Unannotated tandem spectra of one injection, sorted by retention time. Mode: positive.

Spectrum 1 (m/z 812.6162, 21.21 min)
# mass;height
184.086;100
753.623;12
185.025;6
752.679;5

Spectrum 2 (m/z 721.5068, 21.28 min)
# mass;height
184.074;100
185.077;24
186.078;12

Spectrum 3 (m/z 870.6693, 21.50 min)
# mass;height
812.745;100
811.820;16
490.513;8
810.838;4

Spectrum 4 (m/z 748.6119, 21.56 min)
# mass;height
184.051;100
185.051;21
186.031;5

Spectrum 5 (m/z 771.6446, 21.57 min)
# mass;height
184.097;100
711.639;16
753.690;12
712.593;5

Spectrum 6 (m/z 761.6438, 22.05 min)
# mass;height
184.121;100
185.013;24
743.805;16
186.041;13

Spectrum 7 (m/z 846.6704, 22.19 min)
# mass;height
184.074;100
787.554;12
663.567;10
146.982;10
721.440;6
816.783;6
121.012;6
219.049;5
398.126;5
380.927;5

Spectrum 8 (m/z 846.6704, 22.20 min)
# mass;height
788.679;100
787.691;55
661.704;27
816.406;18
807.644;6
817.451;6
530.430;6
184.127;5
786.673;5
705.011;5

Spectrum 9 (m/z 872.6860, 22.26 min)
# mass;height
814.738;100
813.713;18
842.542;14
833.733;7
855.165;7
855.772;7
841.322;5
184.045;5
834.753;5

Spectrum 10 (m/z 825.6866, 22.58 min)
# mass;height
184.040;100
766.581;30
765.627;22
807.694;19
796.318;7
795.489;7

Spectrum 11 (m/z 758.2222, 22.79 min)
# mass;height
184.074;100
281.052;43
299.063;39
149.045;33
359.029;30
341.019;30
415.038;25
221.085;22
355.071;20
225.044;15

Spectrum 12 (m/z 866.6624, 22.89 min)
# mass;height
184.067;100
311.350;35
807.737;15
848.852;11
215.181;7
806.791;5
743.704;5
808.773;4

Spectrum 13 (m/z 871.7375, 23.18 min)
# mass;height
871.744;100
688.590;70
812.666;45
813.713;41
853.734;17
854.657;12
811.917;8
689.538;7
835.732;6
825.896;5

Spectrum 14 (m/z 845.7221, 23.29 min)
# mass;height
836.430;100
837.370;45
827.662;36
816.067;33
816.813;31
630.762;23
530.171;19
531.014;16
631.749;14
184.145;13

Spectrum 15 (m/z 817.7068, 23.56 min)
# mass;height
184.077;100
185.057;26
799.828;16
186.091;9

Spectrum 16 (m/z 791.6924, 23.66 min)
# mass;height
184.074;100
667.621;29
666.617;29
185.077;20
186.078;7
146.982;5

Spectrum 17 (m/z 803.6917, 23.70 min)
# mass;height
184.129;100
784.842;18
184.967;17
785.786;9

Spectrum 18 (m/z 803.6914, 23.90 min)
# mass;height
184.081;100
185.077;15
784.817;10
785.817;9

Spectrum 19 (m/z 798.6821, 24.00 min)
# mass;height
184.074;100
185.078;8
264.269;5
739.561;5
278.285;4

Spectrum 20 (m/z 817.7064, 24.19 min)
# mass;height
184.063;100
799.811;33
185.074;26
186.115;10

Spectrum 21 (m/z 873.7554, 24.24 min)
# mass;height
184.074;100
855.632;12
778.604;9
599.435;8
635.391;8
104.108;7
814.573;6
654.625;6
681.183;6
767.695;6

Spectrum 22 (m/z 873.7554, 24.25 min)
# mass;height
855.883;100
837.837;92
690.328;91
856.843;62
854.900;50
635.506;41
815.755;34
838.823;32
814.811;31
844.907;24

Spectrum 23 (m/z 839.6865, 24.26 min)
# mass;height
656.624;100
780.616;50
655.620;40
779.613;14
146.982;13
654.617;10
839.693;4

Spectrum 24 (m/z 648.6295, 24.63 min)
# mass;height
630.704;100
442.349;28
441.331;12
592.491;9
631.577;9
443.411;5

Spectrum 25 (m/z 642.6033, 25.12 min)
# mass;height
642.596;100
625.479;59
624.513;17
283.253;10
284.217;8
341.352;6
607.504;5
582.373;5
369.358;4
397.360;4

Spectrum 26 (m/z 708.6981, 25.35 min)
# mass;height
690.743;100
650.721;99
691.599;49
632.756;39
663.528;22
411.443;19
648.531;17
689.831;15
649.493;11
311.352;9

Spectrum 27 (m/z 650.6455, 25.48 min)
# mass;height
650.651;100
632.646;48
633.545;12
590.481;5
300.317;4
594.441;4
641.801;4
282.233;3
591.343;2
592.282;2

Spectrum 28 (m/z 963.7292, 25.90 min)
# mass;height
291.232;100
347.259;13
165.128;10
235.170;8
292.236;7
655.495;5

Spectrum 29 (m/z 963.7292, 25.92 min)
# mass;height
655.563;100
945.825;24
291.231;22
347.289;15

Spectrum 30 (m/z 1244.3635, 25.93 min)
# mass;height
1226.122;100
1227.072;97
1184.033;43
1208.963;30
1186.516;29
1235.646;21
1159.852;20
1212.441;19
1200.082;16
1159.004;14

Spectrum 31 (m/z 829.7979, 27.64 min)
# mass;height
570.548;100
523.473;46
225.222;10
272.297;8
95.085;8
109.101;5

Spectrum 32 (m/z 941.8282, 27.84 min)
# mass;height
941.835;100
923.897;76
924.978;51
619.663;15
922.881;14
593.564;13
592.710;11
641.661;10
653.704;10
640.580;9

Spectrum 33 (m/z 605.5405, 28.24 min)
# mass;height
530.625;100
340.372;92
322.363;72
339.372;72
321.374;62
548.597;32
267.322;29
341.345;22
531.624;19
529.871;17

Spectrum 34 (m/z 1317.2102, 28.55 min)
# mass;height
1300.372;100
1299.570;86
1257.208;54
1230.308;46
791.131;42
1277.779;32
1259.129;32
852.175;32
534.252;29
1266.044;29

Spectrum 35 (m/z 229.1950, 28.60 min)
# mass;height
147.144;100
173.174;77
133.104;60
201.190;60
159.126;60
135.151;52
119.100;48
187.226;44
145.080;27
95.124;22

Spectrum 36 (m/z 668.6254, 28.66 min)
# mass;height
370.386;100
371.342;71
311.305;52
369.372;37
283.265;35
650.693;30
651.603;20
609.498;5
610.560;4
312.004;4

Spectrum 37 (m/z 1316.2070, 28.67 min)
# mass;height
1298.548;100
1299.370;76
1308.149;50
1267.223;46
908.368;41
1183.145;34
1011.727;32
1265.059;32
859.892;24
1281.646;19

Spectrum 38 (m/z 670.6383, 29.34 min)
# mass;height
652.562;100
653.584;58
311.290;39
283.310;28
303.264;23
312.326;22
371.331;21
284.276;21
370.445;20
634.679;18

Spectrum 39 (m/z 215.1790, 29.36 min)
# mass;height
133.073;100
119.084;90
173.099;72
145.118;71
121.091;48
135.155;28
107.135;20
147.098;20
81.107;18
131.093;16

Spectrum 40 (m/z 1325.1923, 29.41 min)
# mass;height
674.636;100
673.618;100
1289.203;61
1307.356;54
1073.203;43
994.460;37
1228.271;36
1308.304;30
871.363;29
616.761;26

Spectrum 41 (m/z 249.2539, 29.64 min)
# mass;height
132.134;100
118.101;29
231.132;11

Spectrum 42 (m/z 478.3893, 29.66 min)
# mass;height
478.395;100
460.431;40
461.323;38
419.232;11
418.307;11
421.282;9
459.489;9
443.232;9
393.217;8
420.226;5

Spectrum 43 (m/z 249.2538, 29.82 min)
# mass;height
132.127;100
118.137;26
231.275;12

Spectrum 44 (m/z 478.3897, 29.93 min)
# mass;height
478.393;100
461.338;45
460.381;39
418.377;11
419.214;11
421.264;9
393.159;9
443.296;8
420.272;8
459.463;7

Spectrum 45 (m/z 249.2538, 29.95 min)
# mass;height
132.139;100
118.153;28
231.162;11

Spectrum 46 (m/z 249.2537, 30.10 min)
# mass;height
132.135;100
118.112;27
231.197;11

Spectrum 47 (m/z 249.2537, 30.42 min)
# mass;height
132.127;100
118.120;30
231.140;11

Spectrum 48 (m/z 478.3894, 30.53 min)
# mass;height
478.395;100
461.299;31
460.468;28
419.272;13
421.203;11
418.313;10
420.201;8
443.255;7
459.778;7
393.155;6

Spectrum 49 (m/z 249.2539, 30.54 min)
# mass;height
132.101;100
118.118;27
231.143;11

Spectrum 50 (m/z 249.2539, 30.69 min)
# mass;height
132.122;100
118.141;27
231.155;12

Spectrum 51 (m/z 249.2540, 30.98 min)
# mass;height
132.133;100
118.141;28
231.143;11

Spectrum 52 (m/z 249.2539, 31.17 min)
# mass;height
132.110;100
118.107;31
231.144;9

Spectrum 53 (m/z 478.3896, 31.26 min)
# mass;height
478.384;100
461.275;51
460.332;32
419.216;15
418.284;13
421.204;9
443.260;8
393.116;7
459.388;7
420.261;7

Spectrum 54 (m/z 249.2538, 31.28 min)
# mass;height
132.113;100
118.129;27
231.136;10

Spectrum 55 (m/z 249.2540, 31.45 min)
# mass;height
132.129;100
118.142;27
231.162;10

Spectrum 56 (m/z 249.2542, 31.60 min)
# mass;height
132.130;100
118.141;28
231.246;11

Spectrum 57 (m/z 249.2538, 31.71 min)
# mass;height
132.132;100
118.124;28
231.145;12

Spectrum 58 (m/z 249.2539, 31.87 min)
# mass;height
132.119;100
118.131;28
231.140;10

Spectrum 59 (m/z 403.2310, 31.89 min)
# mass;height
283.264;100
284.267;23
384.229;6

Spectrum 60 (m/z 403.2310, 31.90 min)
# mass;height
283.277;100
329.118;41
284.305;34
385.305;20
384.308;7
343.002;6
386.227;6
361.158;5

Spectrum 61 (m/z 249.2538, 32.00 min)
# mass;height
132.125;100
118.148;27
231.172;11

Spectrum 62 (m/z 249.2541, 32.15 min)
# mass;height
132.144;100
118.142;30
231.161;13

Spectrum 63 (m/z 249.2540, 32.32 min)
# mass;height
132.124;100
118.121;28
231.141;12

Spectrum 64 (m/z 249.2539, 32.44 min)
# mass;height
132.158;100
118.131;29
231.164;11

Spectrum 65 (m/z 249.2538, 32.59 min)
# mass;height
132.139;100
118.116;28
231.132;10

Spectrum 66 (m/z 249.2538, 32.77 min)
# mass;height
132.118;100
118.107;28
231.208;11

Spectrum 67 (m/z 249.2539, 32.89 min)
# mass;height
132.145;100
118.139;28
231.122;10

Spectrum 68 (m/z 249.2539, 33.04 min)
# mass;height
132.118;100
118.110;28
231.153;12

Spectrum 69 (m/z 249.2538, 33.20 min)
# mass;height
132.119;100
118.123;29
231.191;11

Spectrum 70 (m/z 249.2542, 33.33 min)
# mass;height
132.143;100
118.086;28
231.131;12

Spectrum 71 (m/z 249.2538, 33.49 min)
# mass;height
132.105;100
118.088;29
231.132;12

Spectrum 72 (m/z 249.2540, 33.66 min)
# mass;height
132.113;100
118.126;27
231.169;11

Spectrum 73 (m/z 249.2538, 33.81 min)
# mass;height
132.142;100
118.143;27
231.177;9

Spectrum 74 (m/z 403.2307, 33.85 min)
# mass;height
283.303;100
329.139;46
284.278;39
385.289;21
361.102;6
384.434;5
343.221;5
345.156;5
386.307;5
272.990;4

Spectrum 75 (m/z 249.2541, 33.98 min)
# mass;height
132.161;100
118.151;30
231.158;10

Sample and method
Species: Homo sapiens
Acquired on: LTQ Velos ETD
Material: blood plasma
Method: LC-MS/MS lipidomics positive mode
Clinical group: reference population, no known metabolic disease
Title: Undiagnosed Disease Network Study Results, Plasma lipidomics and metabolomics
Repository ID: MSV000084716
